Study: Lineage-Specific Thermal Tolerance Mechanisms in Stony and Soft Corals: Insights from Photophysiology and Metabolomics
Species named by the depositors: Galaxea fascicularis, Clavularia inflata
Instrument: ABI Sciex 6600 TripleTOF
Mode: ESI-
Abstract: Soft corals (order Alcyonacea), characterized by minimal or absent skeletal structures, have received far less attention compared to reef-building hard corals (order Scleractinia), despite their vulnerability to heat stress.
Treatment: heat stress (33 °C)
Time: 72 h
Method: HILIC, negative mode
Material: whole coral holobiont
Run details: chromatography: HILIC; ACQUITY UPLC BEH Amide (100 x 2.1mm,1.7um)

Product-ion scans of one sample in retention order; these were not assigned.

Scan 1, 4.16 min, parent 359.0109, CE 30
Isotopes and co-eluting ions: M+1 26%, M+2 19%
above 40% of base peak: [59.015 217.002]
10-40%: [173.014 201.028]
below 10%: [156.981 157.036 258.964]

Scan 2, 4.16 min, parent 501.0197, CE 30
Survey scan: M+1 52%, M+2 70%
above 40% of base peak: [217.004 359.014 438.937]
10-40%: [201.018 412.908 471.248]

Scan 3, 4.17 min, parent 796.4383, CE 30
above 40% of base peak: [796.428]
10-40%: [752.390]
below 10%: [752.427]

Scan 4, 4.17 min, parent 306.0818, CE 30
above 40% of base peak: [59.014 138.058]

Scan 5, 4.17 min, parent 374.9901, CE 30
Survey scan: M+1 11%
above 40% of base peak: [217.004]
10-40%: [59.014 173.009]
below 10%: [156.975]

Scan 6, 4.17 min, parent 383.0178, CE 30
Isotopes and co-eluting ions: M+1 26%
above 40% of base peak: [59.020 159.012 159.027 241.010]

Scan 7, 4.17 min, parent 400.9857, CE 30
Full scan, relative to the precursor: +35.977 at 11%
above 40% of base peak: [59.016 338.968 341.010 356.979 383.018]

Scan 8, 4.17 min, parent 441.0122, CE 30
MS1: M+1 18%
above 40% of base peak: [201.027 216.998 341.008]

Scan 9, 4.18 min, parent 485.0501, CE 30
above 40% of base peak: [201.033 343.025 358.980]
10-40%: [343.048]

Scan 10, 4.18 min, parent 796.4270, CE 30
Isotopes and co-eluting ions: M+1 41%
above 40% of base peak: [796.437]
10-40%: [796.392]
below 10%: [796.477]

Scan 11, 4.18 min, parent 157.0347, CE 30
above 40% of base peak: [59.015]

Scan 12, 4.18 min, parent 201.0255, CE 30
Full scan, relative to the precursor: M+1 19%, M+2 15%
above 40% of base peak: [59.014]

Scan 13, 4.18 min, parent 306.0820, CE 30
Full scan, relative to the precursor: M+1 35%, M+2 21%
above 40% of base peak: [59.014]

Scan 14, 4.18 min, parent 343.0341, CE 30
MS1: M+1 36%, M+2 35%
above 40% of base peak: [59.015 201.024]
10-40%: [157.034]

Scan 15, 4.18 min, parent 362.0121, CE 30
above 40% of base peak: [219.003]

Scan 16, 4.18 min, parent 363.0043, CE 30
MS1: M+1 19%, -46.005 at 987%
above 40% of base peak: [59.015 61.990 220.996]

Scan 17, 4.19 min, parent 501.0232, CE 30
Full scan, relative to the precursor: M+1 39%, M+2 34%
above 40% of base peak: [217.001 359.014]
10-40%: [201.023 358.913]
below 10%: [59.016]

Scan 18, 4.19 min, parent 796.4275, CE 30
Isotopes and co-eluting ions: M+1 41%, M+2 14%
above 40% of base peak: [752.396 752.429]

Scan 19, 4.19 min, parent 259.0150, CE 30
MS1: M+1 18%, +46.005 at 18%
above 40% of base peak: [59.016 98.998 156.988 198.951 198.992 199.006]
10-40%: [117.006 159.022]

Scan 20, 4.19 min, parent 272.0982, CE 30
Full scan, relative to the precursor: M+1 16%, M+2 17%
above 40% of base peak: [86.008 130.089]
10-40%: [59.013]

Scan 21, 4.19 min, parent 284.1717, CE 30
above 40% of base peak: [59.014 61.988]
10-40%: [158.039 202.025]

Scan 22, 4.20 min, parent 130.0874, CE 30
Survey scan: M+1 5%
above 40% of base peak: [58.997]

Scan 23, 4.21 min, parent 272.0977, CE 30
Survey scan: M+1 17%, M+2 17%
above 40% of base peak: [130.087]
10-40%: [59.015 210.060]

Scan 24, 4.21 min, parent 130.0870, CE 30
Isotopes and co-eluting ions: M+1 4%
above 40% of base peak: [57.979 58.999]

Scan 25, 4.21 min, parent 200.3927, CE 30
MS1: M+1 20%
above 40% of base peak: [61.989]

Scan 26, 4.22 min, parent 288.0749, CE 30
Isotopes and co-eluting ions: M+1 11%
above 40% of base peak: [130.088]
below 10%: [59.016]

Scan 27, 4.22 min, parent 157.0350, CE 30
above 40% of base peak: [59.014]
10-40%: [58.836]

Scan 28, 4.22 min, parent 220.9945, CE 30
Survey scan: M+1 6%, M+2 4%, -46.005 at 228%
above 40% of base peak: [59.015]
below 10%: [61.995 116.981]

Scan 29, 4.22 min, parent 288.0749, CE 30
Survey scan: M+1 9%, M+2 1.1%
above 40% of base peak: [130.085 130.091]

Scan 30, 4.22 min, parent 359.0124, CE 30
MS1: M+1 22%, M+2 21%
above 40% of base peak: [217.002]
10-40%: [59.015 173.012 201.026]
below 10%: [156.982 157.038]
